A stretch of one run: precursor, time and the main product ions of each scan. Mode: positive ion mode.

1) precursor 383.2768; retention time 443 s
#Peak m/z|Abundance
383.2775|999
381.2912|54
381.2305|48
361.8212|48
341.1362|59
338.3257|59
322.2242|45
319.2924|68
264.2580|48
237.2186|91
216.9191|74
147.1126|71
143.0138|122
109.0976|71

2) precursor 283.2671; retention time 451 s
#Peak m/z|Abundance
281.2425|352
266.1949|463
260.9001|352
259.8957|518
242.2869|999
241.8884|407
241.8647|407
199.2103|888
161.1325|389
153.0581|370
137.1616|407
109.0988|463
95.0886|721
89.0579|463

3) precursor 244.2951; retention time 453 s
#Peak m/z|Abundance
244.2929|999
242.2852|971
114.1476|271
86.1043|271
85.1002|588

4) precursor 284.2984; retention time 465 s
#Peak m/z|Abundance
284.2963|999
282.3217|86
259.8846|70
252.1803|88
247.2439|48
243.0976|39
219.8694|45
216.8833|54
177.1171|59
143.0759|50
111.0788|54

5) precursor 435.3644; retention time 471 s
#Peak m/z|Abundance
417.2885|61
339.2907|71
285.1751|84
285.0873|54
187.0639|57
160.0748|98
122.1045|88
116.9967|101
99.9892|105
98.9843|999

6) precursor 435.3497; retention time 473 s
#Peak m/z|Abundance
433.2911|72
319.2175|75
267.7845|53
267.1696|111
177.1680|103
173.1354|55
149.0207|69
135.0829|69
98.9840|999

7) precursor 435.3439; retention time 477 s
#Peak m/z|Abundance
433.2973|230
420.1613|55
417.8730|115
269.0478|66
267.1792|49
262.8405|63
214.9890|69
197.0021|58
179.0032|63
172.0816|63
156.9878|72
116.9962|104
101.0562|81
98.9844|999

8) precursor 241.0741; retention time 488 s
#Peak m/z|Abundance
223.1983|250
223.1682|333
198.2238|999
85.1005|389

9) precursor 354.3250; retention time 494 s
#Peak m/z|Abundance
354.3217|587
333.3094|155
332.3003|228
331.3029|999
314.2936|162
313.2941|224
310.3057|139
295.2772|165
148.0851|102
129.0740|115
127.0928|142
113.0749|145
89.0410|112
85.1004|247

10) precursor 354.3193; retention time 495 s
#Peak m/z|Abundance
354.3177|929
350.3173|96
349.3087|93
338.3408|124
338.2553|93
332.2995|185
331.3023|999
314.2946|137
313.2914|160
285.2650|89
117.0757|195
113.0739|102
112.0651|105
99.0618|93

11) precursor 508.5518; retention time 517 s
#Peak m/z|Abundance
508.5467|999
505.4445|67
491.4250|58
381.3203|61
292.8947|67
284.2850|67
283.1759|86
257.2688|61
256.2628|147
255.2294|67
246.0496|61
176.1330|69
117.0885|94
111.1207|69

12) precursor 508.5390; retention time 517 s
#Peak m/z|Abundance
508.5466|999
505.3095|73
476.2497|52
429.3743|62
379.2680|83
334.4110|73
291.2148|62
281.2271|60
256.2627|187
250.2633|67
237.9855|77
137.1070|60
99.1124|58
87.0421|71

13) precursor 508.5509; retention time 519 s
#Peak m/z|Abundance
508.5479|999
505.3403|113
467.3575|59
389.7974|52
311.2958|61
291.2321|52
256.2654|61
254.2467|57
249.1354|54
161.1113|54
157.1292|63
131.0677|63
123.1060|67
117.0902|77

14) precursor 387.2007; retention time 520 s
#Peak m/z|Abundance
387.1971|999
385.2530|143
342.1907|59
339.3467|91
299.0596|52
237.1519|52
225.0383|47
127.1101|39
124.0849|44
116.9722|72
110.0659|47
89.0619|111

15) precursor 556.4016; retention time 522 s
#Peak m/z|Abundance
556.4088|792
554.4377|428
553.3217|597
315.3066|428
280.2660|545
242.1907|363
233.1886|480
189.1376|402
186.1219|402
175.1322|415
124.0942|545
117.0890|999
101.0592|506
89.0588|402

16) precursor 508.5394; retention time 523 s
#Peak m/z|Abundance
401.0030|490
284.2969|999
283.0387|400
282.2841|781
265.1408|472
264.8397|436
257.2593|527
202.1574|508
187.1507|508
175.1312|527
158.1246|563
137.1284|418
117.0923|508
102.0669|527

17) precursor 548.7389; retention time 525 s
#Peak m/z|Abundance
546.5211|115
483.3548|100
419.2671|126
378.1108|137
367.2700|94
291.2161|215
233.1732|404
176.1380|189
175.1330|447
157.1230|135
118.0897|149
117.0902|999
101.0941|94
99.0799|92

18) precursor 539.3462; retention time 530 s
#Peak m/z|Abundance
537.5349|143
512.4843|91
380.2058|83
371.1067|130
284.2966|130
283.2841|127
282.2772|999
281.2916|166
255.2325|109
240.8829|91
207.0365|101
203.1278|164
117.0671|83
87.0439|268

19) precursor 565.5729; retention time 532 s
#Peak m/z|Abundance
563.3533|199
563.3249|132
562.3456|179
327.3348|290
327.2273|145
311.3121|300
310.3108|999
309.3216|138
283.2662|246
282.2798|712
265.2544|179
247.8281|179
247.2448|172
186.1234|196

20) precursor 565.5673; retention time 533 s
#Peak m/z|Abundance
565.5718|790
562.3336|129
547.5134|142
327.3396|234
311.3120|239
310.3128|604
309.3228|220
299.3036|314
283.2883|204
282.2810|999
281.2971|207
233.1737|132
117.0919|277
108.0859|177

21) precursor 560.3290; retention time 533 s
#Peak m/z|Abundance
558.5259|369
557.3806|333
515.3244|595
495.3297|333
467.3087|369
403.2108|369
327.3286|321
314.2030|571
258.8930|345
233.1809|607
190.8970|321
134.1140|357
117.0892|999
87.0421|452

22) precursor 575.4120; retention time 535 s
#Peak m/z|Abundance
573.3550|84
389.2476|102
302.1935|80
273.1814|95
259.8516|130
229.1454|86
221.1226|75
215.1476|139
186.1208|172
175.1333|294
157.1057|126
128.0837|80
117.0920|999
81.0302|122

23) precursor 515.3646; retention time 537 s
#Peak m/z|Abundance
513.4948|645
513.4059|400
513.3345|999
512.5073|830
469.2451|384
370.7133|430
366.1685|369
347.1695|369
325.8155|477
305.1152|384
289.0920|430
256.2697|538
241.8903|492
151.1118|354

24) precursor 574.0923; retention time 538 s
#Peak m/z|Abundance
572.0331|205
291.2167|205
233.1773|272
224.1723|218
215.1451|168
187.1319|319
186.1183|212
175.1344|756
137.1072|193
118.0935|187
117.0910|999
115.0735|183
87.0457|193
81.0299|212

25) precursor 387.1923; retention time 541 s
#Peak m/z|Abundance
385.2575|966
385.2109|300
384.8110|222
366.3367|333
342.1942|255
341.1917|999
339.3525|355
338.3464|233
297.0860|577
225.0411|411
155.1055|300
128.1064|311
111.0766|422
103.0395|278

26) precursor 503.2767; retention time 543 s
#Peak m/z|Abundance
503.2830|999
501.3685|109
459.0830|75
458.2817|121
445.2781|81
400.2196|54
383.1562|54
278.9482|60
259.9395|66
242.0167|69
236.2075|85
140.9562|69
97.0249|87
88.0450|85

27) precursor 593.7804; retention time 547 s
#Peak m/z|Abundance
590.4000|228
388.2296|155
349.2637|251
328.3507|210
311.3185|181
310.3167|447
244.1675|184
234.1764|199
215.1449|207
195.1491|143
186.1258|301
175.1322|418
117.0900|999
99.0770|149

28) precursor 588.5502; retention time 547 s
#Peak m/z|Abundance
588.5464|999
586.0601|204
585.4598|52
558.0170|205
349.2519|51
291.2151|104
233.1742|132
212.9258|75
204.1540|138
175.1322|292
117.0904|446
115.0736|61
108.0869|175
87.0450|90

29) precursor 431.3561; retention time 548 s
#Peak m/z|Abundance
431.3524|999
429.2865|355
315.2826|117
278.1841|84
235.1252|84
207.0998|117
205.1245|105
195.0934|84
181.0850|110
179.0650|70
167.0708|184
157.1037|70
151.0774|112
98.9850|205

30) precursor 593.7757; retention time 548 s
#Peak m/z|Abundance
590.5682|126
387.2352|113
327.3422|164
311.3232|128
310.3103|371
309.3297|111
244.1668|266
233.1720|145
221.1605|138
186.1288|222
175.1299|209
118.0950|130
117.0906|999
81.0297|166

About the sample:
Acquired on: maXis
Study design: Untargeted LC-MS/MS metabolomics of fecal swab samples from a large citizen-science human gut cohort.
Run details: run type: blank
Title: AmericanGut3K dataset
Tags: Fecal
